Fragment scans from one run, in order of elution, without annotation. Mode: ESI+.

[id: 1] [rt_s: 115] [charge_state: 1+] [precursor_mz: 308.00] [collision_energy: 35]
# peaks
174.99[112];180.20[37]
202.10[328];208.09[73]
209.17[84];216.07[21]
222.99[18];238.07[41]
240.01[10];244.06[884]
245.16[115];265.95[517]
280.08[1000]
//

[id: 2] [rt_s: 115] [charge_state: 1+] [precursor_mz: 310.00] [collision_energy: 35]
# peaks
175.04[24];177.14[59]
180.14[21];202.01[99]
203.98[176];208.14[53]
209.11[68];210.10[32]
211.14[31];218.19[17]
224.94[27];239.93[26]
244.04[301];245.18[88]
246.04[571];247.03[78]
267.89[593];281.92[1000]
//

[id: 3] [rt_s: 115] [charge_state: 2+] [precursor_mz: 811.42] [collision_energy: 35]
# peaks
665.84[51];666.53[140]
680.22[484];681.05[173]
723.05[146];736.76[1000]
737.50[406];788.46[242]
789.57[43];793.67[103]
801.72[46];1065.46[49]
1066.43[47];1164.58[102]
1165.56[223];1166.48[75]
1221.64[41];1222.64[98]
//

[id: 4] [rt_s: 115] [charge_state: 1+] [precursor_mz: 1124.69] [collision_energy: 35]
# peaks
863.54[20];864.45[19]
898.66[14];899.73[13]
949.64[12];994.54[56]
995.56[73];1037.61[27]
1038.64[36];1062.76[15]
1065.63[690];1066.59[1000]
1067.49[19];1095.64[26]
1096.66[37];1105.78[194]
1106.67[214]
//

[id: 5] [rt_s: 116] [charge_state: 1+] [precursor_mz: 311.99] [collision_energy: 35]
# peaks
177.09[58];178.94[40]
182.22[34];203.97[185]
206.11[90];208.32[34]
209.11[30];210.11[55]
211.16[62];242.06[36]
245.02[29];246.08[572]
247.14[149];248.13[338]
249.16[47];269.92[622]
283.25[134];284.03[1000]
//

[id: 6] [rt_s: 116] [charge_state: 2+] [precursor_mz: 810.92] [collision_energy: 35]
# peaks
666.07[126];680.06[539]
680.99[43];722.67[143]
727.66[35];736.57[1000]
737.46[73];787.78[111]
788.49[99];793.08[81]
794.05[27];994.42[40]
1065.42[79];1066.48[33]
1164.53[183];1165.50[95]
1221.53[61];1222.60[46]
//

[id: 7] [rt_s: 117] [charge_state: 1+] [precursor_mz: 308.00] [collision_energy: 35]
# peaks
174.99[87];180.12[26]
202.01[312];208.08[80]
209.18[92];215.99[17]
223.05[18];238.01[27]
244.01[915];245.07[132]
266.01[588];280.03[1000]
//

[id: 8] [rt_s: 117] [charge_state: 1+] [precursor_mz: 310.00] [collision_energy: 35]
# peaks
174.98[22];176.98[66]
180.12[30];202.08[108]
203.95[180];208.20[53]
209.16[52];210.08[19]
211.01[32];218.10[15]
224.97[18];240.09[27]
244.04[303];245.02[50]
246.14[584];247.16[82]
267.99[489];282.03[1000]
//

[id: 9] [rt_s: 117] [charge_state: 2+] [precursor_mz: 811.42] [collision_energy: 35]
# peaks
665.79[54];666.55[84]
680.09[424];681.01[100]
722.69[111];736.64[1000]
737.43[165];788.15[186]
788.94[53];793.41[44]
794.10[52];801.85[48]
1065.46[72];1066.40[50]
1164.58[136];1165.56[102]
1221.60[58];1222.61[51]
//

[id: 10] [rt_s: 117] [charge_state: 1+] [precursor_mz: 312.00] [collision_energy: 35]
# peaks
177.00[49];179.00[20]
182.07[26];203.38[23]
204.00[146];206.05[86]
208.03[31];209.13[35]
210.07[49];211.14[54]
241.99[28];246.00[565]
247.16[147];248.10[238]
249.06[40];270.02[563]
283.17[124];283.99[1000]
//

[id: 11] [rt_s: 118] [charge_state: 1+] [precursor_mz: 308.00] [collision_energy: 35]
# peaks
106.16[14];175.01[74]
180.17[38];202.07[262]
208.06[90];209.08[106]
216.10[24];223.02[26]
237.95[31];240.04[11]
244.06[1000];245.11[150]
265.97[572];279.98[996]
//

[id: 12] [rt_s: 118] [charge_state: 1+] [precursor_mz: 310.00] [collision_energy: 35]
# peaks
175.11[24];177.11[55]
180.16[21];202.01[94]
203.40[16];204.11[157]
208.13[37];209.11[57]
210.18[27];211.14[29]
225.10[19];239.98[25]
244.07[274];245.08[54]
246.04[570];247.04[75]
267.93[535];281.94[1000]
//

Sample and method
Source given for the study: Brassica oleracea var. capitata
Instrument: LTQ-FT (Thermo Fisher Scientific)
Sample: tissue: leaf; cultivar: YR Seisyun; organism: Brassica oleracea var. capitata; treatment: 6t compost
Dataset: Effect of compost for cabbage metabolites
